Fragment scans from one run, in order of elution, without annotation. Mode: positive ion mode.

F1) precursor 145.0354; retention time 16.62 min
60.9581/40
62.9294/154
72.0093/28
78.9970/54
81.0145/109
90.0196/50
97.0078/182
99.0035/63
100.1124/128
103.9556/29
104.0084/49
121.9664/281
122.0195/999
145.0356/84

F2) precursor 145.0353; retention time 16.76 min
60.9580/51
62.9294/264
72.0094/41
78.9972/53
80.9928/18
81.0144/113
90.0198/60
97.0079/165
99.0035/59
100.1123/145
104.0088/55
121.9664/537
122.0194/999
145.0355/108

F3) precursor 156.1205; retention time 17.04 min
59.0316/144
77.0419/281
85.9784/32
87.0627/41
105.0733/999
115.0935/37
133.1044/238

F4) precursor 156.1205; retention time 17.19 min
59.0316/56
62.9900/39
75.0264/24
77.0419/384
81.0003/38
87.0627/50
93.0368/112
100.0580/23
105.0732/999
115.0940/25
121.0682/30
128.0892/102
133.1046/270
156.1203/43

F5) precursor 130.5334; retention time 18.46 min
68.9934/33
72.9372/34
77.9989/273
87.0042/999
90.9479/31
96.0095/66
108.9584/18
110.0204/13
113.9639/343

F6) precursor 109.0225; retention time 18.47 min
64.0805/29
67.0545/52
68.0497/36
74.9977/48
77.0010/210
86.0066/999
88.9522/44
95.0120/48

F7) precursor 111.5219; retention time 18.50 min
55.9811/128
58.0385/160
88.0044/999
89.0023/838
97.0098/272
98.0071/313
100.0115/295

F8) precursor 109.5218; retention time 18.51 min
63.9506/18
65.9927/44
68.9938/28
71.9404/33
72.9373/41
74.9978/154
77.9987/216
86.0066/25
87.0042/999
90.9478/27
96.0094/108

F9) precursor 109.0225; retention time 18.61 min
67.0545/87
67.9960/16
68.0498/17
70.9421/36
74.9979/32
77.0012/249
81.0701/43
86.0065/999
88.9525/48
95.0117/82
98.0137/31
106.9632/12
109.0225/38

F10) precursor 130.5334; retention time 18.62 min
68.9935/34
72.9373/32
77.9989/272
87.0042/999
90.9479/24
96.0096/65
108.9587/19
110.0200/19
113.9639/337

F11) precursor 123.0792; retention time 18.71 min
52.9218/39
82.0528/999
123.0807/303

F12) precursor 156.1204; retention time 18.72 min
59.0315/131
75.0263/33
77.0417/305
87.0623/97
93.0369/50
105.0732/999
115.0947/24
133.1045/323

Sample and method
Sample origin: Camellia sinensis
Mass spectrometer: Thermo Q-Exactive Focus
Sample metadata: factory: China Tea (Wuzhou) Co. Ltd; material: dark tea leaves; treatment: Liubao tea; time: 2 years storage
Project: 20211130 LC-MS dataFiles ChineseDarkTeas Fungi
